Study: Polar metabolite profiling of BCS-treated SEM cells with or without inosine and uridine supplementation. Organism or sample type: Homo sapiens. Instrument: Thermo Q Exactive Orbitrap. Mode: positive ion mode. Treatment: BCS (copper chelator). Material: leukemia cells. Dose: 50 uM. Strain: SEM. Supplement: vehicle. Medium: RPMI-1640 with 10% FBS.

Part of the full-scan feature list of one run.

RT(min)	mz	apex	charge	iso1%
11.32	435.219	4.1e4	-	-
11.32	167.034	3.9e4	-	-
11.34	234.061	5.2e4	-	-
11.36	297.056	1.6e5	-	-
11.36	352.087	6.1e4	-	-
11.36	568.094	5.0e4	-	-
11.36	141.066	4.1e4	-	-
11.38	444.031	4.6e5	1	11
11.38	466.013	6.9e4	-	-
11.38	176.995	4.8e4	-	-
11.38	228.123	4.0e4	-	-
11.38	476.306	3.8e4	-	-
11.40	389.032	7.2e5	1	14
11.40	256.030	1.2e5	-	-
11.40	370.097	7.0e4	-	-
11.40	289.980	5.6e4	-	-
11.40	236.998	5.3e4	-	-
11.40	349.039	4.5e4	-	-
11.40	178.071	3.8e4	-	-
11.42	307.077	8.0e5	1	10
11.42	502.002	7.8e5	-	-
11.42	506.945	4.4e5	-	-
11.42	405.006	1.3e5	-	-
11.42	230.990	6.4e4	-	-
11.42	238.089	4.4e4	-	-
11.42	502.243	4.2e4	-	-
11.44	357.042	2.4e5	-	-
11.44	523.972	1.4e5	1	25
11.44	269.029	1.0e5	-	-
11.44	88.022	5.0e4	-	-
11.44	97.028	4.2e4	-	-
11.44	175.090	4.1e4	-	-
11.46	310.008	9.9e4	-	-
11.46	508.943	8.4e4	-	-
11.46	286.055	8.3e4	-	-
11.46	337.329	5.0e4	-	-
11.46	368.315	5.0e4	-	-
11.46	246.061	4.7e4	-	-
11.46	314.964	4.4e4	-	-
11.46	790.621	4.3e4	-	-
11.48	506.959	1.8e5	-	-
11.48	507.946	1.2e5	-	-
11.48	503.006	8.9e4	-	-
11.48	292.981	6.7e4	-	-
11.48	375.053	6.0e4	-	-
11.48	353.324	5.3e4	-	-
11.48	135.102	4.9e4	-	-
11.48	100.039	4.4e4	-	-
11.48	101.060	4.1e4	-	-
11.48	681.481	4.1e4	-	-
11.48	174.113	4.1e4	-	-
11.48	373.016	3.9e4	-	-
11.50	363.066	1.3e5	-	-
11.50	213.123	4.5e4	-	-
11.50	705.795	3.8e4	-	-
11.52	547.972	3.7e5	1	25
11.52	413.021	4.9e4	-	-
11.52	524.124	4.1e4	-	-
11.54	264.071	1.4e5	-	-
11.54	199.170	5.1e4	-	-
11.54	345.042	4.7e4	-	-
11.56	528.942	7.6e4	-	-
11.56	98.984	4.8e4	-	-
11.56	127.050	4.5e4	-	-
11.56	367.094	4.3e4	-	-
11.56	432.055	4.0e4	-	-
11.58	606.084	1.9e5	1	20
11.58	125.000	5.2e4	-	-
11.58	305.268	3.9e4	-	-
11.64	322.992	1.2e5	-	-
11.64	118.090	5.9e4	-	-
11.64	237.170	4.4e4	-	-
11.64	364.203	4.4e4	-	-
11.66	247.045	5.3e4	-	-
11.68	341.003	7.4e4	-	-
11.68	368.081	7.0e4	-	-
11.68	168.066	4.1e4	-	-
11.70	286.980	1.6e5	-	-
11.70	618.323	1.6e5	-	-
11.70	163.148	4.4e4	-	-
11.70	158.081	4.4e4	-	-
11.70	493.079	4.0e4	-	-
11.72	383.021	5.7e5	1	16
11.72	271.006	3.6e5	-	-
11.72	617.696	1.3e5	-	-
11.72	369.249	1.2e5	-	-
11.72	398.995	1.2e5	-	-
11.72	440.103	5.8e4	-	-
11.74	249.024	5.6e5	1	9
11.74	378.066	5.2e5	1	15
11.74	320.061	1.9e5	-	-
11.74	292.988	6.8e4	-	-
11.74	342.043	5.3e4	-	-
11.74	362.985	4.9e4	-	-
11.74	221.003	3.9e4	-	-
11.74	423.076	3.9e4	-	-
11.76	266.050	7.5e5	1	11
11.76	381.082	6.2e4	-	-
11.76	488.124	5.9e4	-	-
11.76	233.027	5.1e4	-	-
